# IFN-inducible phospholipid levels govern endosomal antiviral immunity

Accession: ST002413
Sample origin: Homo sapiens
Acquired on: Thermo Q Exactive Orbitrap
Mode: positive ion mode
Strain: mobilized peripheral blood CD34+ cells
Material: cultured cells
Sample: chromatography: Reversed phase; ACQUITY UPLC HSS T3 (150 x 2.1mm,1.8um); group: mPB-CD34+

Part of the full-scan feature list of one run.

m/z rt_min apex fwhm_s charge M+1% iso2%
125.0000 9.99 1.8e4 7 - - -
882.4908 9.99 1.8e4 5 - - -
280.1624 9.99 1.6e4 14 - - -
548.9141 9.99 1.5e4 19 - - -
817.5536 10.01 7.0e4 10 - - -
903.5396 10.01 3.5e4 8 1 60 -
848.5565 10.01 3.2e4 14 - - -
495.4403 10.01 2.8e4 4 - - -
918.5614 10.01 2.5e4 5 - - -
483.4405 10.01 5.2e4 5 - - -
733.6196 10.01 3.4e4 7 - - -
824.6140 10.01 2.0e4 8 - - -
786.5401 10.01 1.8e4 8 - - -
748.5860 10.04 5.9e4 10 1 51 -
127.1274 10.04 3.0e4 58 - - -
343.2955 10.04 1.8e4 17 - - -
596.5725 10.04 1.2e5 5 - - -
520.5087 10.04 1.1e5 5 1 43 -
536.1652 10.04 7.5e4 5 - - -
603.5323 10.04 7.4e4 7 1 47 -
547.4004 10.04 5.9e4 5 - - -
560.5010 10.04 5.6e4 5 - - -
537.1657 10.04 4.4e4 3 - - -
802.6052 10.04 3.8e4 5 1 46 -
382.9493 10.04 3.7e4 159 - - -
884.6126 10.04 3.1e4 11 1 56 -
920.6836 10.04 1.9e4 5 - - -
236.2354 10.04 1.9e4 81 - - -
220.0336 10.04 1.8e4 57 - - -
278.2884 10.04 1.6e4 41 - - -
171.1380 10.04 1.5e4 407 - - -
826.6058 10.06 9.4e4 5 1 63 -
627.5345 10.06 7.7e4 4 1 48 -
806.5082 10.06 6.9e4 4 1 44 -
870.6678 10.06 5.6e4 8 1 54 -
448.9785 10.06 4.9e4 148 - - -
769.6300 10.06 4.0e4 6 - - -
824.4729 10.06 2.2e4 3 - - -
341.3051 10.06 2.1e4 3 - - -
140.1071 10.06 2.0e4 174 - - -
278.1275 10.06 1.7e4 55 - - -
210.1966 10.06 1.4e4 19 - - -
249.2432 10.06 1.3e4 5 - - -
888.6468 10.07 1.2e5 10 1 54 16
755.6146 10.07 8.7e4 5 1 45 -
825.4721 10.07 4.5e4 4 1 44 -
556.4939 10.07 3.7e4 6 - - -
634.5769 10.07 2.8e4 10 - - -
875.5133 10.07 2.3e4 4 - - -
870.6001 10.07 2.3e4 3 - - -
283.2634 10.07 2.3e4 466 - - -
820.6198 10.07 1.9e4 8 - - -
831.6336 10.07 1.8e4 5 - - -
521.4569 10.07 1.5e4 5 - - -
202.9942 10.07 1.3e4 7 - - -
820.5845 10.09 1.2e5 7 1 64 -
206.9920 10.09 4.4e4 135 - - -
897.4947 10.09 3.2e4 5 - - -
782.5104 10.09 3.1e4 8 1 44 -
842.5670 10.09 2.4e4 3 - - -
172.1526 10.09 2.0e4 166 - - -
129.1023 10.09 1.4e4 10 - - -
788.5169 10.10 8.0e4 8 1 51 -
228.2324 10.10 2.7e4 683 - - -
846.5993 10.10 2.5e4 7 - - -
169.1771 10.10 2.1e4 12 - - -
277.1687 10.10 1.9e4 17 - - -
561.4478 10.10 1.9e4 5 - - -
910.6279 10.10 1.8e4 9 - - -
282.2543 10.10 1.7e4 158 - - -
141.1476 10.10 1.2e4 6 - - -
774.5996 10.12 1.3e5 10 1 45 12
919.5736 10.12 2.2e4 9 - - -
938.6635 10.13 2.3e4 7 1 61 -
155.9954 10.13 2.1e4 143 - - -
660.5928 10.13 1.8e4 7 - - -
203.0878 10.13 1.8e4 46 - - -
175.0643 10.13 1.6e4 52 - - -
240.9755 10.13 1.4e4 10 - - -
236.0426 10.13 1.3e4 8 - - -
1337.8681 10.15 1.5e4 3 - - -
732.5536 10.16 1.0e5 6 1 64 -
517.4254 10.16 6.1e4 12 1 36 -
549.4491 10.16 1.8e4 5 - - -
153.0636 10.16 1.5e4 59 - - -
728.6039 10.18 6.1e4 16 1 48 -
800.6154 10.18 4.8e4 7 1 49 -
582.5093 10.18 4.1e4 7 1 40 -
676.5278 10.18 3.9e4 4 - - -
838.5311 10.18 2.7e4 4 - - -
169.1774 10.18 2.4e4 20 - - -
497.4564 10.18 2.0e4 7 - - -
587.4647 10.18 1.9e4 6 - - -
509.4566 10.18 1.7e4 3 - - -
194.9605 10.18 1.6e4 6 - - -
203.9714 10.18 1.3e4 14 - - -
311.2580 10.18 1.3e4 5 - - -
249.1851 10.18 1.2e4 14 - - -
197.2108 10.18 1.2e4 7 - - -
720.5898 10.18 9.4e4 7 1 47 -
835.6678 10.18 7.1e4 6 1 46 -
814.5312 10.18 4.5e4 5 1 44 -
744.5884 10.18 2.8e4 7 - - -
822.5397 10.18 2.6e4 14 - - -
255.2320 10.18 2.0e4 491 - - -
263.0915 10.18 1.8e4 75 - - -
235.9869 10.18 1.4e4 9 - - -
299.2582 10.18 1.3e4 10 - - -
572.4885 10.21 8.5e4 6 1 39 -
204.9951 10.21 8.2e4 133 - - -
768.5877 10.21 6.7e4 7 1 43 -
224.0260 10.21 6.4e4 116 - - -
790.5623 10.21 3.7e4 10 1 49 -
208.9908 10.21 3.1e4 121 - - -
613.5148 10.21 2.3e4 4 - - -
203.0339 10.21 1.9e4 78 - - -
155.1339 10.21 1.7e4 11 - - -
369.3516 10.21 1.6e4 42 - - -
577.4434 10.21 1.5e4 4 - - -
183.1765 10.21 1.5e4 29 - - -
473.2651 10.21 1.3e4 6 - - -
234.9173 10.21 1.3e4 7 - - -
136.0872 10.21 1.2e4 10 - - -
281.2475 10.21 1.1e4 10 - - -
724.5254 10.21 8.0e4 5 - - -
640.5870 10.21 1.8e4 6 - - -
216.0530 10.21 1.7e4 57 - - -
220.0026 10.21 1.7e4 15 - - -
783.6134 10.21 1.4e4 7 - - -
301.1412 10.24 1.0e4 5 - - -
796.5247 10.24 1.3e5 5 1 46 -
914.6621 10.24 3.7e4 12 1 70 -
881.4995 10.24 2.8e4 5 - - -
861.6198 10.24 2.5e4 10 - - -
809.4775 10.24 2.3e4 3 - - -
570.5090 10.24 1.9e4 6 - - -
784.5831 10.26 1.2e5 10 1 46 -
742.6191 10.26 6.9e4 7 1 47 -
772.6207 10.26 6.3e4 10 1 51 -
155.1481 10.26 5.6e4 27 - - -
886.6284 10.26 4.4e4 9 1 50 -
840.5450 10.26 4.0e4 4 - - -
781.6191 10.26 3.3e4 4 - - -
589.4947 10.26 3.0e4 7 - - -
853.6793 10.26 2.6e4 5 - - -
611.5398 10.26 2.4e4 3 - - -
250.2509 10.26 1.7e4 17 - - -
205.0859 10.26 1.4e4 28 - - -
188.1646 10.26 1.1e4 7 - - -
742.5353 10.27 5.3e4 5 1 48 -
822.6366 10.27 4.7e4 12 1 54 -
820.6527 10.27 3.2e4 5 - - -
228.0216 10.27 2.6e4 123 - - -
132.1332 10.27 2.6e4 69 - - -
783.6467 10.27 2.5e4 7 - - -
854.6373 10.27 2.0e4 3 - - -
869.5588 10.27 2.0e4 7 - - -
608.5249 10.27 1.9e4 7 - - -
199.2080 10.27 1.6e4 154 - - -
716.4257 10.27 1.4e4 31 - - -
940.6782 10.29 4.4e4 7 1 57 -
804.5895 10.29 4.0e4 9 1 62 -
433.0046 10.29 3.9e4 129 - - -
912.6441 10.29 3.5e4 9 1 69 -
351.0015 10.29 3.3e4 40 - - -
260.9278 10.29 2.8e4 81 - - -
515.0077 10.29 2.6e4 108 - - -
276.9019 10.29 2.1e4 104 - - -
553.4227 10.29 1.7e4 7 - - -
182.1653 10.29 1.4e4 17 - - -
185.2013 10.29 1.3e4 14 - - -
343.2958 10.29 1.3e4 5 - - -
186.9954 10.30 1.1e5 126 - - -
300.9463 10.30 8.9e4 171 - - -
846.6689 10.30 7.1e4 5 1 48 -
136.9402 10.30 6.9e4 101 - - -
202.9694 10.30 6.8e4 149 - - -
218.9433 10.30 6.5e4 102 - - -
848.6157 10.30 6.2e4 6 1 66 -
369.4285 10.30 5.0e4 62 - - -
366.9755 10.30 4.5e4 128 - - -
464.9525 10.30 4.4e4 123 - - -
316.9202 10.30 4.1e4 168 - - -
530.9817 10.30 3.8e4 97 - - -
826.5715 10.30 2.9e4 9 1 49 -
562.9293 10.30 2.8e4 81 - - -
618.5452 10.30 2.6e4 17 - - -
398.9233 10.30 2.0e4 91 - - -
244.9541 10.30 2.0e4 133 - - -
434.9628 10.30 1.8e4 24 - - -
297.2424 10.30 1.8e4 263 - - -
628.9586 10.30 1.7e4 14 - - -
227.2115 10.30 1.5e4 14 - - -
258.1378 10.30 1.3e4 9 - - -
531.4407 10.32 1.3e5 10 1 45 -
605.5476 10.32 1.1e5 5 1 44 -
790.5310 10.32 1.1e5 6 1 52 -
563.4644 10.32 5.8e4 5 1 39 -
895.5750 10.32 4.6e4 9 1 44 -
804.6219 10.32 4.3e4 4 1 44 -
784.5257 10.32 3.9e4 4 - - -
875.5099 10.32 3.5e4 5 - - -
632.5606 10.32 2.5e4 14 - - -
807.6338 10.32 2.5e4 9 - - -
853.5303 10.32 2.1e4 3 - - -
918.6283 10.32 1.9e4 3 - - -
285.2424 10.32 1.9e4 12 - - -
803.4877 10.32 1.7e4 3 - - -
155.1181 10.32 1.4e4 3 - - -
279.2317 10.32 1.4e4 25 - - -
558.5092 10.33 7.0e4 6 1 38 -
523.4719 10.33 5.8e4 5 1 52 -
658.5619 10.33 2.9e4 12 1 53 -
797.6618 10.33 2.5e4 5 - - -
756.6349 10.35 6.9e4 7 1 44 -
532.9401 10.35 1.6e4 99 - - -
246.0323 10.35 1.5e4 12 - - -
448.3503 10.35 1.1e4 7 - - -
837.6836 10.36 8.5e4 6 1 51 -
610.1841 10.36 8.2e4 5 - - -
141.1330 10.36 4.7e4 55 - - -
634.5406 10.36 3.4e4 5 - - -
844.5815 10.36 2.8e4 6 - - -
511.4721 10.36 1.3e4 7 - - -
685.4354 10.38 1.2e5 4 1 46 -
831.6946 10.38 4.2e4 5 1 47 -
610.5766 10.38 3.9e4 13 1 49 -
736.5433 10.38 3.8e4 4 - - -
756.5825 10.38 2.3e4 4 - - -
777.5593 10.38 2.2e4 5 - - -
657.4611 10.38 1.6e4 38 - - -
194.1177 10.38 1.3e4 10 - - -
589.4462 10.38 1.2e5 9 1 42 -
584.5249 10.38 9.2e4 7 1 42 -
972.7335 10.38 5.5e4 4 - - -
660.5562 10.38 4.9e4 5 - - -
946.7186 10.38 3.2e4 3 - - -
169.1639 10.38 2.3e4 13 - - -
611.4280 10.38 2.2e4 6 - - -
647.4997 10.38 2.0e4 7 - - -
156.0787 10.38 1.9e4 12 - - -
917.6823 10.38 1.7e4 9 - - -
311.2580 10.38 1.6e4 7 - - -
490.4255 10.41 6.1e4 4 - - -
799.6683 10.41 5.2e4 7 1 61 -
589.4799 10.41 3.7e4 6 - - -
549.4878 10.41 3.0e4 5 - - -
163.9685 10.41 2.3e4 125 - - -
840.6482 10.41 6.1e4 10 1 50 -
223.0056 10.41 4.1e4 114 - - -
178.0499 10.41 3.2e4 162 - - -
473.3988 10.41 2.9e4 4 - - -
225.9976 10.41 2.2e4 83 - - -
610.5405 10.43 9.4e4 7 1 38 -
615.4958 10.43 3.3e4 7 - - -
916.6779 10.43 3.2e4 10 - - -
773.6530 10.43 2.7e4 5 - - -
241.0358 10.43 1.3e4 7 - - -
636.5923 10.44 7.6e4 16 1 45 -
636.5559 10.44 5.6e4 7 1 48 -
575.5029 10.44 2.1e4 3 - - -
641.5116 10.44 2.0e4 4 - - -
266.1728 10.44 1.2e4 13 - - -
824.5542 10.46 5.1e4 5 1 53 -
572.5247 10.46 4.5e4 7 1 38 -
537.4877 10.46 4.4e4 6 - - -
824.6146 10.46 3.7e4 10 - - -
512.5040 10.46 3.6e4 4 - - -
577.4804 10.46 3.2e4 7 - - -
299.2581 10.46 1.8e4 9 - - -
180.0454 10.46 1.3e4 36 - - -
272.2584 10.46 1.3e4 16 - - -
450.9366 10.46 1.2e4 7 - - -
578.9032 10.46 1.2e4 9 - - -
656.4588 10.47 3.3e4 65 - - -
243.0318 10.47 2.8e4 81 - - -
670.5973 10.47 2.1e4 4 - - -
192.9445 10.47 1.8e4 45 - - -
383.3158 10.47 1.7e4 4 - - -
155.1334 10.47 1.5e4 12 - - -
704.5581 10.49 1.1e5 7 1 43 -
219.0049 10.49 8.6e4 174 - - -
641.5463 10.49 8.0e4 4 1 36 -
605.4751 10.49 4.4e4 5 1 39 -
726.5404 10.49 2.2e4 4 - - -
220.0026 10.49 1.5e4 40 - - -
203.0088 10.49 1.1e4 5 - - -
866.6624 10.50 6.4e4 12 1 57 -
598.5406 10.50 2.9e4 6 - - -
684.6131 10.50 1.9e4 4 - - -
181.0648 10.50 1.7e4 26 - - -
222.0399 10.50 1.5e4 41 - - -
310.3103 10.50 1.1e4 7 - - -
603.4618 10.52 9.7e4 7 1 42 -
625.4433 10.52 1.8e4 5 - - -
892.7439 10.52 1.3e4 5 - - -
892.6785 10.53 6.4e4 12 1 64 -
662.6078 10.53 6.2e4 15 1 44 -
828.5879 10.53 3.1e4 8 1 47 -
565.5668 10.53 2.7e4 3 - - -
850.6312 10.53 2.4e4 9 - - -
770.6503 10.53 2.3e4 17 - - -
1005.6203 10.53 1.9e4 6 - - -
155.1752 10.53 1.9e4 35 - - -
942.6921 10.53 1.7e4 5 - - -
810.6829 10.55 6.1e4 4 - - -
748.6203 10.55 4.8e4 10 1 44 -
851.6376 10.55 4.6e4 9 1 50 -
914.6207 10.55 1.6e4 4 - - -
444.3796 10.55 1.2e4 17 - - -
920.6436 10.56 9.6e4 9 1 55 -
784.6656 10.56 7.0e4 7 1 55 -
184.0734 10.56 6.9e4 7 - - -
871.7372 10.56 5.3e4 7 1 43 -
832.6612 10.56 3.4e4 4 - - -
894.6280 10.56 3.2e4 9 1 54 -
906.5797 10.56 2.2e4 6 1 69 -
185.1922 10.56 1.9e4 208 - - -
1469.0210 10.56 1.5e4 3 - - -
893.6246 10.56 1.4e4 5 - - -
933.5969 10.56 1.4e4 6 - - -
236.0425 10.56 1.1e4 13 - - -
684.2027 10.58 4.4e4 4 - - -
756.5893 10.58 4.2e4 7 1 41 -
832.6201 10.58 4.0e4 5 1 57 -
646.5247 10.58 3.1e4 10 - - -
246.0325 10.58 1.4e4 51 - - -
628.9587 10.58 1.3e4 24 - - -
774.5996 10.59 1.2e5 6 1 60 16
155.1609 10.59 6.8e4 163 - - -
686.5929 10.59 6.2e4 10 1 40 -
664.6228 10.59 3.3e4 5 - - -
774.6366 10.59 3.3e4 11 1 50 -
225.0024 10.59 2.6e4 114 - - -
689.5909 10.59 2.5e4 4 - - -
169.1774 10.59 2.4e4 14 - - -
850.6669 10.59 1.9e4 5 - - -
824.6515 10.59 1.9e4 13 - - -
919.6974 10.59 1.8e4 14 - - -
687.5526 10.59 1.6e4 3 - - -
669.5659 10.59 1.6e4 7 - - -
183.1941 10.59 1.5e4 14 - - -
343.2955 10.59 1.5e4 14 - - -
200.1645 10.59 1.4e4 152 - - -
197.2108 10.59 1.3e4 63 - - -
154.1231 10.59 1.2e4 25 - - -
551.5033 10.61 1.3e5 5 1 38 -
839.6993 10.61 1.2e5 7 1 54 15
591.4957 10.61 1.0e5 5 1 44 -
313.2735 10.61 9.7e4 7 1 21 -
800.6163 10.61 9.2e4 5 1 48 -
237.0409 10.61 4.4e4 165 - - -
624.2359 10.61 4.2e4 4 - - -
856.6356 10.61 3.7e4 70 - - -
691.5473 10.61 2.6e4 11 - - -
861.6804 10.61 2.3e4 6 - - -
248.0653 10.61 2.0e4 40 - - -
810.5570 10.61 2.0e4 201 - - -
825.6195 10.61 1.9e4 14 - - -
271.2268 10.61 1.2e4 9 - - -
473.2650 10.61 1.1e4 16 - - -
617.5113 10.62 7.1e4 5 - - -
816.6471 10.62 4.6e4 12 1 54 -
617.4777 10.62 3.3e4 7 - - -
183.1761 10.62 1.6e4 44 - - -
448.3504 10.62 1.4e4 93 - - -
277.1688 10.62 1.3e4 12 - - -
791.6339 10.62 1.3e4 9 - - -
427.3784 10.62 1.3e4 10 - - -
577.5185 10.64 5.4e4 4 1 43 -
974.7500 10.64 5.0e4 4 1 60 -
339.2893 10.64 4.4e4 5 - - -
224.0009 10.64 3.9e4 85 - - -
918.6948 10.64 3.7e4 13 - - -
826.6306 10.64 2.7e4 8 1 56 -
817.7021 10.64 2.3e4 12 - - -
614.5353 10.64 1.7e4 3 - - -
190.0121 10.64 1.6e4 30 - - -
838.6783 10.64 1.5e4 11 - - -
215.0039 10.64 1.3e4 30 - - -
233.0543 10.64 1.1e4 7 - - -
662.5714 10.65 9.8e4 4 1 44 24
238.0358 10.65 4.8e4 170 - - -
783.6102 10.65 4.8e4 19 - - -
643.5272 10.65 4.1e4 5 1 47 -
226.0228 10.65 4.0e4 114 - - -
242.0364 10.65 3.3e4 92 - - -
842.6632 10.65 3.0e4 11 1 68 -
244.0335 10.65 1.9e4 80 - - -
227.9965 10.65 1.7e4 44 - - -
245.0289 10.65 1.5e4 80 - - -
278.2886 10.65 1.4e4 26 - - -
129.1024 10.65 1.3e4 35 - - -
203.0089 10.65 1.3e4 25 - - -
235.2505 10.65 1.3e4 7 - - -
141.1212 10.65 1.2e4 6 - - -
165.9655 10.65 1.2e4 7 - - -
603.5340 10.67 3.2e4 5 - - -
790.6823 10.67 3.1e4 13 - - -
782.5669 10.67 1.5e4 9 - - -
